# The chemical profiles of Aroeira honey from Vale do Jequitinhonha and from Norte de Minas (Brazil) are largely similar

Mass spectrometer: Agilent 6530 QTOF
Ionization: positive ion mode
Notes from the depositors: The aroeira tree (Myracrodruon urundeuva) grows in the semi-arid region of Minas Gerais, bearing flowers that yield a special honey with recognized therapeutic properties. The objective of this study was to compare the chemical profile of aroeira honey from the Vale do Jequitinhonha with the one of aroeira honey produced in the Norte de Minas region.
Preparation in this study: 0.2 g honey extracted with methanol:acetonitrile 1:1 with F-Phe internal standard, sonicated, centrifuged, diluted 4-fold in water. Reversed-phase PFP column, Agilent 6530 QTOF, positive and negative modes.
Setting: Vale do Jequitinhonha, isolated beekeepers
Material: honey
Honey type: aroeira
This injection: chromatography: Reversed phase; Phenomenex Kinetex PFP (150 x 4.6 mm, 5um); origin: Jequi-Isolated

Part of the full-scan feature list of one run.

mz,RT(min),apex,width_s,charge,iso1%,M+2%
220.130,10.00,1.5e3,4,-,-,-
331.134,10.00,1.5e3,5,-,-,-
158.153,10.00,1.4e3,29,-,-,-
135.115,10.00,1.3e3,6,-,-,-
170.995,10.00,1.2e3,8,-,-,-
309.123,10.00,3.2e3,5,1,32,-
215.126,10.00,1.4e3,11,-,-,-
110.069,10.00,1.1e3,5,-,-,-
158.095,10.01,3.3e3,4,-,-,-
330.130,10.01,2.7e3,6,-,-,-
346.152,10.01,1.4e3,9,-,-,-
194.117,10.01,1.3e3,5,-,-,-
464.258,10.01,1.3e3,4,-,-,-
353.154,10.01,1.1e3,7,-,-,-
349.119,10.02,3.7e3,3,-,-,-
399.153,10.02,1.9e3,6,-,-,-
289.159,10.02,1.6e3,5,-,-,-
186.146,10.02,1.5e3,5,-,-,-
358.153,10.03,2.4e3,5,-,-,-
393.105,10.03,2.2e3,4,-,-,-
131.067,10.03,1.2e3,13,-,-,-
371.123,10.03,1.2e3,3,-,-,-
230.077,10.04,1.6e3,11,-,-,-
348.106,10.04,1.6e3,5,-,-,-
139.073,10.04,1.4e3,4,-,-,-
109.075,10.04,1.4e3,5,-,-,-
321.094,10.04,1.2e3,6,-,-,-
308.141,10.05,2.4e3,4,-,-,-
195.092,10.05,1.9e3,4,-,-,-
353.148,10.05,1.4e3,4,-,-,-
155.031,10.06,2.4e3,4,-,-,-
179.068,10.06,4.7e3,4,-,-,-
329.170,10.06,2.6e3,17,-,-,-
297.238,10.06,2.2e3,21,-,-,-
211.091,10.06,1.7e3,4,-,-,-
261.121,10.06,1.3e3,6,-,-,-
123.079,10.06,1.2e3,7,-,-,-
105.036,10.06,1.1e3,8,-,-,-
259.150,10.06,1.1e3,9,-,-,-
367.127,10.07,3.6e3,7,1,32,-
315.152,10.07,1.7e3,4,-,-,-
151.075,10.07,1.3e3,2,-,-,-
209.113,10.08,4.4e3,6,-,-,-
363.197,10.08,4.0e3,4,1,27,-
151.109,10.08,1.7e3,5,-,-,-
409.185,10.08,1.3e3,5,-,-,-
352.174,10.08,1.3e3,3,-,-,-
261.049,10.08,1.2e3,6,-,-,-
355.171,10.09,5.2e3,4,1,22,-
176.068,10.09,1.8e3,6,-,-,-
194.080,10.10,5.4e3,5,-,-,-
206.079,10.10,3.0e3,4,-,-,-
133.062,10.10,2.6e3,7,-,-,-
423.086,10.10,2.6e3,5,-,-,-
162.090,10.10,2.5e3,5,-,-,-
533.218,10.10,1.3e3,8,-,-,-
269.130,10.10,1.2e3,6,-,-,-
215.079,10.10,1.2e3,3,-,-,-
284.126,10.11,5.0e3,4,1,29,-
383.096,10.11,4.4e3,3,1,27,-
150.090,10.11,3.9e3,5,-,-,-
122.066,10.11,2.6e3,7,-,-,-
549.213,10.11,1.7e3,32,1,42,-
239.122,10.11,1.6e3,6,-,-,-
409.176,10.11,1.2e3,4,-,-,-
377.086,10.11,1.2e3,5,-,-,-
148.074,10.11,3.2e3,5,-,-,-
160.074,10.11,2.5e3,4,-,-,-
413.069,10.11,2.3e3,5,-,-,-
357.149,10.11,2.2e3,6,-,-,-
231.076,10.11,2.2e3,6,-,-,-
136.075,10.11,1.9e3,5,-,-,-
321.155,10.11,1.7e3,5,-,-,-
215.123,10.11,1.2e3,5,-,-,-
367.077,10.12,5.5e3,7,1,26,-
300.121,10.12,5.4e3,4,-,-,-
127.037,10.12,3.3e3,9,-,-,-
254.117,10.12,2.9e3,4,-,-,-
145.048,10.12,1.4e3,19,-,-,-
189.042,10.12,1.2e3,6,-,-,-
103.053,10.13,2.2e3,7,-,-,-
314.126,10.13,2.2e3,5,-,-,-
476.305,10.13,2.1e3,4,-,-,-
107.046,10.13,1.4e3,6,-,-,-
245.125,10.13,1.3e3,4,-,-,-
116.930,10.13,1.2e3,6,-,-,-
333.185,10.14,2.2e3,8,-,-,-
459.279,10.14,1.9e3,4,1,32,-
360.166,10.14,1.5e3,3,-,-,-
265.023,10.14,1.4e3,3,-,-,-
109.074,10.14,1.2e3,2,-,-,-
343.133,10.15,3.3e3,6,-,-,-
324.106,10.15,1.8e3,4,-,-,-
150.126,10.15,1.3e3,18,-,-,-
257.129,10.16,1.9e3,4,-,-,-
359.161,10.16,1.2e3,18,-,-,-
227.109,10.17,2.8e3,11,-,-,-
144.079,10.17,2.4e3,6,-,-,-
159.009,10.17,2.2e3,5,-,-,-
308.110,10.17,1.5e3,5,-,-,-
